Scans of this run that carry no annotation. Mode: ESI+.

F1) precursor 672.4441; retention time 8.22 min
Mz: 133.0875 | h: 1
Mz: 283.2657 | h: 2
Mz: 349.1941 | h: 1
Mz: 419.2303 | h: 1
Mz: 669.4307 | h: 1
Mz: 669.4719 | h: 1
Mz: 670.3578 | h: 1
Mz: 670.4278 | h: 1
Mz: 670.4880 | h: 1
Mz: 672.4442 | h: 100

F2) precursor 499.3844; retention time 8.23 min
Mz: 135.1187 | h: 9
Mz: 175.1508 | h: 18
Mz: 189.1673 | h: 14
Mz: 191.1825 | h: 8
Mz: 397.2777 | h: 7
Mz: 465.3410 | h: 11
Mz: 466.3389 | h: 6
Mz: 479.3575 | h: 7
Mz: 496.3721 | h: 15
Mz: 497.3792 | h: 100

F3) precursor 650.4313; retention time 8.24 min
Mz: 133.0881 | h: 1
Mz: 281.1373 | h: 1
Mz: 337.1121 | h: 2
Mz: 338.1139 | h: 1
Mz: 647.4786 | h: 10
Mz: 647.9277 | h: 1
Mz: 648.4271 | h: 1
Mz: 648.4799 | h: 5
Mz: 650.4296 | h: 100

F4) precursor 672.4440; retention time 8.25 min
Mz: 111.0832 | h: 12
Mz: 349.1906 | h: 19
Mz: 514.4649 | h: 11
Mz: 633.6108 | h: 20
Mz: 634.6079 | h: 25
Mz: 651.6201 | h: 11
Mz: 669.4631 | h: 38
Mz: 670.3721 | h: 11
Mz: 670.4457 | h: 26
Mz: 672.4515 | h: 100

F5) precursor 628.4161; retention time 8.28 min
Mz: 295.1966 | h: 2
Mz: 301.2167 | h: 8
Mz: 319.2285 | h: 4
Mz: 333.1710 | h: 3
Mz: 335.2238 | h: 3
Mz: 615.4718 | h: 3
Mz: 625.3344 | h: 4
Mz: 625.4396 | h: 5
Mz: 626.4246 | h: 3
Mz: 628.4165 | h: 100

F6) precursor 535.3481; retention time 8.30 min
Mz: 211.0971 | h: 25
Mz: 327.2554 | h: 26
Mz: 335.2263 | h: 24
Mz: 371.2459 | h: 21
Mz: 393.2312 | h: 48
Mz: 475.3231 | h: 18
Mz: 493.3377 | h: 19
Mz: 532.3848 | h: 28
Mz: 533.3831 | h: 55
Mz: 535.3491 | h: 100

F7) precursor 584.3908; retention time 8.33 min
Mz: 149.1346 | h: 1
Mz: 261.1369 | h: 3
Mz: 275.1133 | h: 1
Mz: 319.1403 | h: 11
Mz: 521.3525 | h: 2
Mz: 525.3879 | h: 2
Mz: 581.4058 | h: 5
Mz: 582.4033 | h: 4
Mz: 582.8842 | h: 3
Mz: 584.3911 | h: 100

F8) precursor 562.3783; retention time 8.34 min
Mz: 95.0893 | h: 1
Mz: 265.1468 | h: 1
Mz: 309.2901 | h: 1
Mz: 548.4448 | h: 1
Mz: 559.1435 | h: 3
Mz: 559.4301 | h: 4
Mz: 560.1374 | h: 2
Mz: 560.3793 | h: 2
Mz: 560.8610 | h: 1
Mz: 562.3774 | h: 100

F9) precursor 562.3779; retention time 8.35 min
Mz: 261.1496 | h: 4
Mz: 411.3813 | h: 3
Mz: 515.3199 | h: 4
Mz: 559.1382 | h: 59
Mz: 559.3718 | h: 8
Mz: 559.4146 | h: 8
Mz: 560.1407 | h: 69
Mz: 560.3872 | h: 10
Mz: 560.4482 | h: 3
Mz: 562.3793 | h: 100

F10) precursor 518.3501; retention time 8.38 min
Mz: 209.0813 | h: 6
Mz: 229.1476 | h: 2
Mz: 313.2771 | h: 2
Mz: 393.3060 | h: 2
Mz: 479.3524 | h: 3
Mz: 515.3416 | h: 2
Mz: 515.3851 | h: 4
Mz: 516.3851 | h: 3
Mz: 516.4448 | h: 2
Mz: 518.3503 | h: 100

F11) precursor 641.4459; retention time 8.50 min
Mz: 221.1190 | h: 1
Mz: 305.1620 | h: 2
Mz: 317.1733 | h: 1
Mz: 429.2584 | h: 1
Mz: 571.4057 | h: 2
Mz: 638.4563 | h: 3
Mz: 638.9266 | h: 1
Mz: 639.3036 | h: 1
Mz: 639.4407 | h: 5
Mz: 641.4459 | h: 100

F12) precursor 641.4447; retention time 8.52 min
Mz: 205.0903 | h: 2
Mz: 277.1118 | h: 1
Mz: 305.1651 | h: 2
Mz: 391.3117 | h: 1
Mz: 571.4028 | h: 1
Mz: 638.4295 | h: 3
Mz: 639.3481 | h: 1
Mz: 639.3813 | h: 2
Mz: 639.4371 | h: 4
Mz: 641.4470 | h: 100

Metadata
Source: Homo sapiens
Acquired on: maXis
Study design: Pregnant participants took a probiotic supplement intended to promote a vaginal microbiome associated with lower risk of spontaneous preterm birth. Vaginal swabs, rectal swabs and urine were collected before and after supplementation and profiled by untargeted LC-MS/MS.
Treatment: before probiotic supplement
Clinical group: pregnant
Method: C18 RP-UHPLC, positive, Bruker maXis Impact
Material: rectal swab
Study: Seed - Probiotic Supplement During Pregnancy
